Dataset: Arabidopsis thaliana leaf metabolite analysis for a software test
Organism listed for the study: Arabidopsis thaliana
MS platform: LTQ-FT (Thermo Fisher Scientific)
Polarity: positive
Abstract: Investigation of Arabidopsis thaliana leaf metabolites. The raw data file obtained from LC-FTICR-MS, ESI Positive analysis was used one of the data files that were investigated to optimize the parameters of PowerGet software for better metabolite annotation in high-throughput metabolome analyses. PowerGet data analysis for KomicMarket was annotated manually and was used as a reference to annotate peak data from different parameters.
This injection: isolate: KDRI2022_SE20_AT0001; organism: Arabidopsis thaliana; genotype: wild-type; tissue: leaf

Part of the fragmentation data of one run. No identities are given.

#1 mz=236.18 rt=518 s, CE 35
strong (>30%): 87.31 86.30

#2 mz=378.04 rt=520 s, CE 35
strong (>30%): 309.89

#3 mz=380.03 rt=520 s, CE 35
strong (>30%): 311.90

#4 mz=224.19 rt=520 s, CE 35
strong (>30%): 207.23
medium (5-30%): 206.34 183.13
weak (<5%): 178.18 87.37

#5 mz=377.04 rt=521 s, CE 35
strong (>30%): 308.96 308.05

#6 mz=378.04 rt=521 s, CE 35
strong (>30%): 309.86

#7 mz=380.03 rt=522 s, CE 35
strong (>30%): 311.89

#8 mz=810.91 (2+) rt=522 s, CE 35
strong (>30%): 736.53 680.04
medium (5-30%): 1165.50 1164.46 1065.39 788.52 787.81 737.35 722.64 666.00

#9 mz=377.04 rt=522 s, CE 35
strong (>30%): 309.03 307.94

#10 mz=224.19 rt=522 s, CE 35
strong (>30%): 207.25
medium (5-30%): 206.55 182.98
weak (<5%): 178.18

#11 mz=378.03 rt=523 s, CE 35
strong (>30%): 309.92

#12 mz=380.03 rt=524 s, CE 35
strong (>30%): 311.89

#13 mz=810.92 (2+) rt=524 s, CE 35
strong (>30%): 788.02 736.95 736.34 679.98
medium (5-30%): 1165.49 1164.47 793.13 722.66 680.93 665.98

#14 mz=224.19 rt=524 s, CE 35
strong (>30%): 207.01
weak (<5%): 182.97 176.18 87.29

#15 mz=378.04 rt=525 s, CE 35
strong (>30%): 309.90

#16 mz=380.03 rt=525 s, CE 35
strong (>30%): 311.95
medium (5-30%): 311.01 310.00

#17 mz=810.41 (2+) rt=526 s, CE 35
strong (>30%): 736.91 736.31 679.99
medium (5-30%): 1221.59 1165.50 1164.47 793.15 787.82 722.57 666.01

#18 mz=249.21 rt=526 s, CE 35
strong (>30%): 173.03
medium (5-30%): 231.19 175.07 117.23 115.07 101.12
weak (<5%): 230.54 114.14

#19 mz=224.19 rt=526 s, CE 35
strong (>30%): 207.08
weak (<5%): 183.05 178.20

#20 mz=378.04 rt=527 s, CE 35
strong (>30%): 310.01

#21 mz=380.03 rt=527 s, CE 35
strong (>30%): 311.96
medium (5-30%): 311.08

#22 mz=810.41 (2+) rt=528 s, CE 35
strong (>30%): 736.58 679.80
medium (5-30%): 1221.53 1165.58 1164.51 1065.38 788.05 722.58 680.43 666.01

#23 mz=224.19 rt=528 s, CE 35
strong (>30%): 207.08
weak (<5%): 183.21

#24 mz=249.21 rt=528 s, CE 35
strong (>30%): 173.09
medium (5-30%): 231.13 175.02 172.37 117.24 115.15 114.49 101.24
weak (<5%): 230.41

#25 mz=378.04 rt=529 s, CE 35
strong (>30%): 309.93

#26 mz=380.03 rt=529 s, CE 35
strong (>30%): 312.02
medium (5-30%): 311.39

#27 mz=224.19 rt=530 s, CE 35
strong (>30%): 207.04
medium (5-30%): 183.05
weak (<5%): 178.16

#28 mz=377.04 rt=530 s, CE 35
strong (>30%): 308.96 308.05

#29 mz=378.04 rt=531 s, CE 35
strong (>30%): 309.91

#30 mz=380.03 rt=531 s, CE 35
strong (>30%): 311.97
medium (5-30%): 311.10 310.01

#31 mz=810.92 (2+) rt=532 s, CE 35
strong (>30%): 736.52 680.05
medium (5-30%): 1165.54 1164.52 1065.50 793.15 788.47 787.75 722.34 665.99

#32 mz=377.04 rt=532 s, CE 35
strong (>30%): 309.05 307.96

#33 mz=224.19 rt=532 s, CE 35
strong (>30%): 207.14
medium (5-30%): 206.25
weak (<5%): 182.99

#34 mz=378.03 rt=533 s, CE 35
strong (>30%): 309.92

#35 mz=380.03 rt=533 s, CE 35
strong (>30%): 311.94
medium (5-30%): 311.01 309.97

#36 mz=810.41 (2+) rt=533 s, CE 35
strong (>30%): 736.53 679.97
medium (5-30%): 1165.51 1164.44 793.49 788.53 787.82 737.42 722.58 666.04

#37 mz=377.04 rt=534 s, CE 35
strong (>30%): 308.91 307.91

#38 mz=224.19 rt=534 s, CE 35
strong (>30%): 207.03
medium (5-30%): 183.07
weak (<5%): 178.12

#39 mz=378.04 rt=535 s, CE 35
strong (>30%): 309.95

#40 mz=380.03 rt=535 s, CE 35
strong (>30%): 311.87

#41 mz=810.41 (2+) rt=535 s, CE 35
strong (>30%): 736.53 679.78
medium (5-30%): 1221.47 1165.54 1164.55 788.04 737.38 722.59 680.39 666.02

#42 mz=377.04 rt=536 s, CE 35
strong (>30%): 308.98 308.03

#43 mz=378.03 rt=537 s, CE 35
strong (>30%): 309.90

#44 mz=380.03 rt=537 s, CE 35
strong (>30%): 311.88

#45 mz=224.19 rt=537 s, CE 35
strong (>30%): 207.26
medium (5-30%): 206.51 183.12
weak (<5%): 178.07

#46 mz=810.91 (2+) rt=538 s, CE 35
strong (>30%): 736.51 679.98
medium (5-30%): 1221.56 1164.51 788.07 737.36 727.52 722.62 666.52 665.82

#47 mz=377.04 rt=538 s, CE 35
strong (>30%): 308.95 307.93

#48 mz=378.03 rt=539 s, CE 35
strong (>30%): 309.88

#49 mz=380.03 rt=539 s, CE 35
strong (>30%): 311.97
medium (5-30%): 311.17
weak (<5%): 310.01

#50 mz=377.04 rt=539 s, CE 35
strong (>30%): 308.96 307.96

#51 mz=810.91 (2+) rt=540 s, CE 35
strong (>30%): 736.56
medium (5-30%): 1165.61 1164.49 793.18 787.97 737.41 722.56 680.41 679.79 666.02

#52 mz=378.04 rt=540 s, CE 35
strong (>30%): 309.92

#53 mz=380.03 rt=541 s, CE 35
strong (>30%): 311.89

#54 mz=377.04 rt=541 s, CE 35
strong (>30%): 308.98 308.02

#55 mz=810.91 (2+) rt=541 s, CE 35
strong (>30%): 736.56 680.00
medium (5-30%): 1165.54 1164.50 1065.42 793.57 788.04 737.38 722.57 666.15

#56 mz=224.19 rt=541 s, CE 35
strong (>30%): 207.05
weak (<5%): 196.13 183.08 178.16

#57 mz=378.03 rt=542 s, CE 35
strong (>30%): 309.87

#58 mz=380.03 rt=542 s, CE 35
strong (>30%): 311.88

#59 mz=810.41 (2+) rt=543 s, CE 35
strong (>30%): 736.51 679.74
medium (5-30%): 1164.47 793.17 788.46 787.77 737.41 722.29 680.44 665.77

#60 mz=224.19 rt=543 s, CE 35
strong (>30%): 207.23
medium (5-30%): 206.32 183.11

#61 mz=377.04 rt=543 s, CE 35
strong (>30%): 308.96 307.98

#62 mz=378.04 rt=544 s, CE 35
strong (>30%): 309.93

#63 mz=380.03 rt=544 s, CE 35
strong (>30%): 312.00
medium (5-30%): 311.40

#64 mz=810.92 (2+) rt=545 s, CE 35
strong (>30%): 736.51 680.03
medium (5-30%): 1221.56 1165.49 1164.52 1065.48 788.03 737.39 722.56 665.96

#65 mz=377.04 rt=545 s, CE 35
strong (>30%): 308.95 307.96

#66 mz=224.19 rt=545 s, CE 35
strong (>30%): 207.29 206.65
medium (5-30%): 183.13
weak (<5%): 178.19

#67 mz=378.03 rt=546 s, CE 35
strong (>30%): 309.93

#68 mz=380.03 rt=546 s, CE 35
strong (>30%): 311.97
medium (5-30%): 311.09 310.00

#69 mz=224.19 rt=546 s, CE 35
strong (>30%): 207.08
weak (<5%): 183.11 178.06

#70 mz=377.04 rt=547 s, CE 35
strong (>30%): 308.99 308.01

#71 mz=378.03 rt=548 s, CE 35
strong (>30%): 309.91

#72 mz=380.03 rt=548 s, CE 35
strong (>30%): 311.97
medium (5-30%): 311.26

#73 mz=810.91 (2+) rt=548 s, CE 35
strong (>30%): 1164.49 736.95 736.31 680.04
medium (5-30%): 1165.53 793.21 788.45 787.78 722.51 666.06

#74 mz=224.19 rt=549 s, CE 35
strong (>30%): 207.13
medium (5-30%): 206.38 183.02
weak (<5%): 178.09

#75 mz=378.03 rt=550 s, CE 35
strong (>30%): 309.96
medium (5-30%): 309.35

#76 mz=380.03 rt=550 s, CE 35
strong (>30%): 311.97
medium (5-30%): 311.10
weak (<5%): 309.99

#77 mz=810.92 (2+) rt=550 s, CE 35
strong (>30%): 736.52 679.99
medium (5-30%): 1221.48 1165.53 1164.45 1065.37 788.07 737.48 722.58 665.76

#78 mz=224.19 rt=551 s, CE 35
strong (>30%): 207.14
medium (5-30%): 182.97
weak (<5%): 178.12

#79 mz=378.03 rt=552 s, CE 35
strong (>30%): 309.99

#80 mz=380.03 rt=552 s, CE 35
strong (>30%): 311.90

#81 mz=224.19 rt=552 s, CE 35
strong (>30%): 207.28 206.64
medium (5-30%): 183.03 178.10

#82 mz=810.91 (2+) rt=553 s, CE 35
strong (>30%): 1164.50 736.91 736.30 680.02
medium (5-30%): 1221.51 1065.40 788.51 787.86 722.62 666.06

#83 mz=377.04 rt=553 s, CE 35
strong (>30%): 309.03 307.98

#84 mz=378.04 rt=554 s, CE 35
strong (>30%): 309.87

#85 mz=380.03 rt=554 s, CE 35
strong (>30%): 311.99

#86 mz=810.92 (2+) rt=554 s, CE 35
strong (>30%): 736.54 679.81
medium (5-30%): 1165.56 1164.53 1065.45 788.44 787.80 722.61 680.44 666.00

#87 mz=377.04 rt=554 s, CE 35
strong (>30%): 308.97 308.00

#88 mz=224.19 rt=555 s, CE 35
strong (>30%): 207.05
weak (<5%): 183.10

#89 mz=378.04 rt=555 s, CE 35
strong (>30%): 309.93

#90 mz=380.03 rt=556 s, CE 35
strong (>30%): 311.87

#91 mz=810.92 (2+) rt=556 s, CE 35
strong (>30%): 736.53 679.76
medium (5-30%): 1164.48 788.49 787.73 737.39 722.95 722.28 680.44 666.00

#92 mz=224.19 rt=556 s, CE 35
strong (>30%): 207.03
medium (5-30%): 183.08
weak (<5%): 178.12

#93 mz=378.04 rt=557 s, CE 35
strong (>30%): 309.94

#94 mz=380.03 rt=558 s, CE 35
strong (>30%): 311.93

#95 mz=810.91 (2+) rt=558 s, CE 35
strong (>30%): 736.49 680.09
medium (5-30%): 1221.59 1165.55 1164.53 787.99 737.36 727.59 722.55 665.95

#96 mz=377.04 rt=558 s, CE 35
strong (>30%): 309.00 308.05

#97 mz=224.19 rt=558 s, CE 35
strong (>30%): 207.14
medium (5-30%): 206.42 178.11
weak (<5%): 176.15

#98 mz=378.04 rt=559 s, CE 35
strong (>30%): 309.93

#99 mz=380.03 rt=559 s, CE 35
strong (>30%): 311.92
medium (5-30%): 311.10
weak (<5%): 309.92

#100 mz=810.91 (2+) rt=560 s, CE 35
strong (>30%): 736.53 679.98
medium (5-30%): 1221.45 1165.50 1164.52 793.52 788.03 737.37 722.53 666.01

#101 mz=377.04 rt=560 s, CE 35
strong (>30%): 308.91 307.92

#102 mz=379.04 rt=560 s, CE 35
strong (>30%): 310.94 309.97

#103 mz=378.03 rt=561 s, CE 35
strong (>30%): 309.89

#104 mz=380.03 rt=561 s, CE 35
strong (>30%): 311.89

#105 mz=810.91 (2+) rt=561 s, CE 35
strong (>30%): 1164.51 788.03 736.96 736.27 680.40 679.78
medium (5-30%): 1165.56 1065.44 722.58 665.96

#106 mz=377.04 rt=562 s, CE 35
strong (>30%): 308.97 308.04

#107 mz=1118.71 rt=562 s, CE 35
strong (>30%): 1012.57 561.00

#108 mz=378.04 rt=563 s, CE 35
strong (>30%): 309.98

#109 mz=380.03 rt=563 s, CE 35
strong (>30%): 311.85

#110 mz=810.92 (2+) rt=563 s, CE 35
strong (>30%): 736.57 679.99
medium (5-30%): 1221.53 1165.54 1164.50 1065.42 793.53 788.01 722.54 666.01

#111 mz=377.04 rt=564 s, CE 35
strong (>30%): 308.98 308.04

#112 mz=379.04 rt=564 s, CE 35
strong (>30%): 310.99 309.92

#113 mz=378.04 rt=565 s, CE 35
strong (>30%): 309.91
medium (5-30%): 309.27

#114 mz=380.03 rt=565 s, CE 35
strong (>30%): 311.88

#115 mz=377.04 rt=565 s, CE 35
strong (>30%): 308.97 307.99

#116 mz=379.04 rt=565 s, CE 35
strong (>30%): 310.95 310.00

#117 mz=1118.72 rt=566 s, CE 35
strong (>30%): 1100.64 1091.75
medium (5-30%): 1030.25

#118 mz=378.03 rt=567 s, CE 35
strong (>30%): 309.87
